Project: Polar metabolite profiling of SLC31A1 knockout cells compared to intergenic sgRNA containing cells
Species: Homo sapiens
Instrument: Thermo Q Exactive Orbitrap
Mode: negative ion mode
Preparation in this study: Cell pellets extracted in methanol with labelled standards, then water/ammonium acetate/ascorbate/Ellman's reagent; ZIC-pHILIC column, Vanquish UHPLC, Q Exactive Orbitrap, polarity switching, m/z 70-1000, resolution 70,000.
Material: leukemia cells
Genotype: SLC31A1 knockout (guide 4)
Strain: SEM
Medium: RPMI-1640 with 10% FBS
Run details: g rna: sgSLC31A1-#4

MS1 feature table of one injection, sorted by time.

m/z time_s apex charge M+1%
144.030 605 3.4e5 - -
75.026 605 3.2e5 - -
383.047 605 3.1e5 - -
412.034 605 2.7e5 - -
493.064 605 2.6e5 - -
435.059 605 2.4e5 - -
326.110 605 2.2e5 - -
134.976 605 2.2e5 - -
475.053 605 2.0e5 - -
390.036 606 1.4e6 - -
502.980 606 1.1e6 1 20
230.031 606 1.0e6 - -
118.998 606 7.0e5 - -
75.011 606 5.1e5 - -
343.020 606 4.2e5 - -
217.016 606 2.1e5 - -
72.993 607 6.7e5 - -
385.015 607 3.1e5 - -
124.040 607 2.8e5 - -
319.031 608 1.8e6 1 15
364.069 608 1.7e6 - -
405.029 608 8.9e5 - -
332.062 608 6.8e5 - -
168.030 608 6.4e5 - -
221.030 609 1.8e6 1 10
363.073 609 4.6e5 - -
97.029 610 4.0e5 - -
203.056 610 3.5e5 - -
154.003 610 2.3e5 - -
254.030 610 2.1e5 - -
190.072 610 1.9e5 - -
125.024 611 1.8e6 1 9
345.047 611 4.9e5 - -
273.073 611 1.8e5 - -
439.109 613 1.7e6 1 21
248.077 613 6.2e5 - -
160.025 613 5.6e5 - -
88.040 613 5.5e5 - -
110.025 613 3.2e5 - -
396.971 613 2.8e5 - -
201.004 613 1.8e5 - -
385.041 613 1.8e5 - -
223.046 614 2.2e6 1 7
119.035 614 1.7e6 - -
329.052 614 1.3e6 1 20
256.046 614 8.4e5 - -
285.025 614 6.3e5 - -
353.073 614 6.0e5 - -
176.056 614 5.2e5 - -
111.045 614 3.2e5 - -
308.079 614 2.1e5 - -
108.992 614 1.9e5 - -
294.083 614 1.9e5 - -
116.035 614 1.8e5 - -
133.014 615 1.9e6 - -
375.074 615 1.7e6 1 14
233.030 615 1.0e6 - -
337.106 615 7.4e5 - -
374.078 615 4.4e5 - -
220.046 615 3.9e5 - -
442.120 615 3.9e5 - -
356.062 615 3.7e5 - -
237.061 615 3.1e5 - -
435.078 615 2.9e5 - -
253.035 615 2.2e5 - -
164.063 615 1.9e5 - -
322.067 615 1.9e5 - -
357.046 616 1.2e6 1 15
359.062 616 5.9e5 - -
351.103 616 4.6e5 - -
469.120 616 3.7e5 - -
145.051 616 3.0e5 - -
153.990 616 2.4e5 - -
236.049 616 2.1e5 - -
338.090 616 1.9e5 - -
204.051 617 7.9e5 - -
276.072 617 6.8e5 - -
348.057 617 3.9e5 - -
268.030 617 3.4e5 - -
98.025 617 3.3e5 - -
237.004 617 3.2e5 - -
302.534 617 2.9e5 - -
408.115 617 2.4e5 - -
336.110 617 2.0e5 - -
406.099 617 2.0e5 - -
390.104 617 1.8e5 - -
188.057 617 1.7e5 - -
246.034 617 1.7e5 - -
264.072 618 1.4e6 1 14
393.067 618 1.0e6 1 16
395.083 618 4.1e5 - -
186.038 618 3.2e5 - -
306.083 618 2.9e5 - -
163.017 618 2.7e5 - -
613.142 618 2.3e5 - -
755.080 618 2.0e5 - -
183.013 618 1.7e5 - -
197.977 619 5.1e5 - -
219.015 619 4.9e5 - -
286.057 619 4.3e5 - -
